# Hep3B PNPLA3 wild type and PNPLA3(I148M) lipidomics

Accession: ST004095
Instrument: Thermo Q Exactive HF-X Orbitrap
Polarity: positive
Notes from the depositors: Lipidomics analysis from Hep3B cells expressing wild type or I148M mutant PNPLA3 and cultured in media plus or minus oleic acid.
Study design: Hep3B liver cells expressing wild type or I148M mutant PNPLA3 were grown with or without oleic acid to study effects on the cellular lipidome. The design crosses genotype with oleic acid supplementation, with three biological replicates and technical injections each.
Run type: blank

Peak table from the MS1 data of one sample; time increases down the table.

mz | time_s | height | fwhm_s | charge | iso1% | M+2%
660.4884 | 834 | 1.0e5 | 19 | - | - | -
582.5745 | 834 | 9.4e4 | 11 | - | - | -
299.1100 | 834 | 9.1e4 | 31 | - | - | -
218.1077 | 834 | 9.0e4 | 42 | - | - | -
316.0016 | 834 | 8.9e4 | 8 | - | - | -
518.2594 | 834 | 8.3e4 | 8 | - | - | -
477.4785 | 834 | 8.2e4 | 13 | - | - | -
741.6863 | 835 | 1.8e5 | 8 | 1 | 51 | -
991.9376 | 835 | 1.0e5 | 4 | - | - | -
452.3579 | 835 | 8.4e4 | 10 | - | - | -
675.6227 | 835 | 8.3e4 | 8 | - | - | -
214.3317 | 836 | 1.6e5 | 5 | - | - | -
303.3086 | 836 | 9.8e4 | 22 | - | - | -
584.4358 | 836 | 9.0e4 | 13 | - | - | -
1250.3583 | 836 | 8.9e4 | 4 | - | - | -
348.2016 | 836 | 8.8e4 | 7 | - | - | -
646.6325 | 836 | 8.5e4 | 16 | - | - | -
255.1583 | 836 | 8.1e4 | 21 | - | - | -
748.5698 | 837 | 8.9e4 | 6 | - | - | -
327.2893 | 837 | 8.0e4 | 6 | - | - | -
239.1640 | 838 | 1.1e5 | 86 | - | - | -
294.2426 | 838 | 1.0e5 | 34 | - | - | -
321.2403 | 838 | 9.1e4 | 22 | - | - | -
340.9350 | 838 | 7.7e4 | 7 | - | - | -
253.1796 | 839 | 9.6e4 | 10 | - | - | -
291.2722 | 839 | 9.1e4 | 33 | - | - | -
432.2381 | 839 | 8.3e4 | 11 | - | - | -
506.5128 | 840 | 9.6e4 | 7 | - | - | -
362.9263 | 840 | 9.5e4 | 21 | - | - | -
288.1804 | 840 | 7.7e4 | 4 | - | - | -
800.6164 | 841 | 1.6e5 | 22 | 1 | 45 | -
609.5929 | 841 | 1.0e5 | 15 | - | - | -
371.3155 | 841 | 8.6e4 | 22 | - | - | -
558.4215 | 841 | 8.5e4 | 15 | - | - | -
425.3655 | 841 | 7.8e4 | 11 | - | - | -
349.2713 | 841 | 7.7e4 | 24 | - | - | -
371.2276 | 842 | 1.1e5 | 15 | - | - | -
591.5652 | 842 | 1.1e5 | 14 | - | - | -
701.5470 | 842 | 1.0e5 | 13 | - | - | -
239.1276 | 842 | 8.5e4 | 16 | - | - | -
